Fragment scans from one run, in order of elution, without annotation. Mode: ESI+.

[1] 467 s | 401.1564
s, above 30% of base peak: 331.1282,119.0483,175.0152. m, 10-30%: 387.1945,275.0659,231.0733,91.0563. w, below 10%: 98.9860,115.9616,395.9627.

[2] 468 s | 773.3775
s, above 30% of base peak: 331.1296,387.1920. m, 10-30%: 332.1299,119.0469,388.1974,84.0399,410.1687,132.0791,175.0140,770.9058.

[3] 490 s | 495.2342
s, above 30% of base peak: 495.2363. m, 10-30%: 184.0709,410.1678. w, below 10%: 409.1587,181.9559,156.0856,294.8628,132.0837,166.1266,364.2249.

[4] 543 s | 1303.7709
s, above 30% of base peak: 664.6232,665.6288,204.0868. m, 10-30%: 138.0553,298.2767,264.2454,299.2700,1159.4724. w, below 10%: 263.2379,857.7567.

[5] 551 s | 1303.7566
s, above 30% of base peak: 664.6238,665.6198. m, 10-30%: 666.6302,186.0746,1014.4796,177.0225,1076.5931,1219.8613,204.0846. w, below 10%: 185.0454.

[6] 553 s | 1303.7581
s, above 30% of base peak: 664.6266,665.6271. m, 10-30%: 138.0543,666.6580,127.0369. w, below 10%: 827.7711,84.0436,177.0199,641.0521,1011.6761.

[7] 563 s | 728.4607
s, above 30% of base peak: 728.4637. m, 10-30%: 170.1020,261.0435,155.9962,162.0810,623.0584,570.3314,574.2652,315.1644,230.1282.

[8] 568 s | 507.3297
s, above 30% of base peak: 507.3288. m, 10-30%: 287.1513. w, below 10%: 104.0869,129.1025,296.0830,331.0501,262.0939,273.9455,421.2858,214.0524.

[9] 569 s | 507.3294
s, above 30% of base peak: 507.3292. w, below 10%: 381.1916,87.0467,421.2153,365.1041,170.0916,293.9826,215.0923,310.3294,123.1208.

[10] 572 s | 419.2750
s, above 30% of base peak: 419.2757. m, 10-30%: 104.0706,293.1431,164.9370. w, below 10%: 127.0458,170.9952,204.1422,155.0631,341.2391,275.1546.

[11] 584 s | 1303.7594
s, above 30% of base peak: 664.6230,665.6234. m, 10-30%: 204.0854,666.6360. w, below 10%: 186.0738,667.6099,245.2391,640.1337,647.6088,747.0124.

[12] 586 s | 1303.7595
s, above 30% of base peak: 664.6218,665.6284. m, 10-30%: 204.0839,261.0319. w, below 10%: 186.0693,298.2661,365.1090,665.6961,666.6240,164.9193.

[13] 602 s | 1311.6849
s, above 30% of base peak: 552.4951,553.5000. m, 10-30%: 598.1369,1150.6177,162.0737,261.0372,1311.6830,1149.6182,324.1395. w, below 10%: 760.1907.

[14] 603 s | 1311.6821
s, above 30% of base peak: 552.5017,553.4988,598.1349,1149.6318. m, 10-30%: 261.0355,162.0782,1150.6344,1311.6855,554.4985,437.0761.

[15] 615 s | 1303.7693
s, above 30% of base peak: 664.6219,665.6279. m, 10-30%: 204.0859,666.6292,138.0529. w, below 10%: 640.1327,100.0433,380.1122,177.0198,554.9655.

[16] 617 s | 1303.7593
s, above 30% of base peak: 664.6219,665.6276. m, 10-30%: 204.0867. w, below 10%: 168.0685,163.0630,666.6313,281.2596,177.0305,138.0503,298.2597.

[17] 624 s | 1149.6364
s, above 30% of base peak: 552.4971,553.5002. m, 10-30%: 1149.6302,261.0398,598.1385,554.5032,162.0782. w, below 10%: 599.1404,534.4857,280.2623.

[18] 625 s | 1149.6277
s, above 30% of base peak: 552.4973,553.5007. m, 10-30%: 261.0373,1149.6299,598.1370,162.0759. w, below 10%: 554.5051,298.2744,599.1436,280.2611.

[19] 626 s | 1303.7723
s, above 30% of base peak: 664.6225,665.6262. m, 10-30%: 204.0874. w, below 10%: 126.0588,666.6211,186.0705,484.9377,666.9125,206.1958,298.2693.

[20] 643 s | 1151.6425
s, above 30% of base peak: 554.5142,555.5178. m, 10-30%: 261.0393,162.0768,1151.6382,598.1341,300.2973,262.0362,163.0554. w, below 10%: 552.9910.

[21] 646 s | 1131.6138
s, above 30% of base peak: 534.4865,535.4887,516.4782,598.1373,261.0366. m, 10-30%: 162.0751,1131.6168,262.2527,517.4764,952.5388.

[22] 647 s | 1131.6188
s, above 30% of base peak: 534.4875,516.4758,535.4900,262.2529,261.0350. m, 10-30%: 1131.6143,598.1363,162.0752,517.4796. w, below 10%: 952.5377.

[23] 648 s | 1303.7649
s, above 30% of base peak: 664.6229,665.6232. m, 10-30%: 204.0871,666.6313. w, below 10%: 299.2718,261.0405,263.2430,621.5488,186.0742,298.2686.

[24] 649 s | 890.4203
s, above 30% of base peak: 552.4996,204.0859. m, 10-30%: 168.0677,133.0476,205.0910,126.0559,553.5054,99.0336,138.0564,534.4869.

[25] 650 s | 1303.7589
s, above 30% of base peak: 664.6252,665.6265. m, 10-30%: 186.0719,204.0844,126.0505. w, below 10%: 168.0639,299.2751,144.0790,261.0389,365.1092.

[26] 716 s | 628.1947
s, above 30% of base peak: 355.0712,223.0635,356.0683,299.0630,225.0425,285.0086,281.0551. m, 10-30%: 266.9968,357.0651,359.0259.

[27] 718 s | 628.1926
s, above 30% of base peak: 355.0689,223.0627,299.0630,285.0061,356.0714,357.0666,267.0009,281.0494. m, 10-30%: 359.0268,225.0421.

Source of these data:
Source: Solanum tuberosum
Acquired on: maXis Impact
Strain: Atlantic
Treatment: Steamed
Flesh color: White
Material: potato tuber
Method: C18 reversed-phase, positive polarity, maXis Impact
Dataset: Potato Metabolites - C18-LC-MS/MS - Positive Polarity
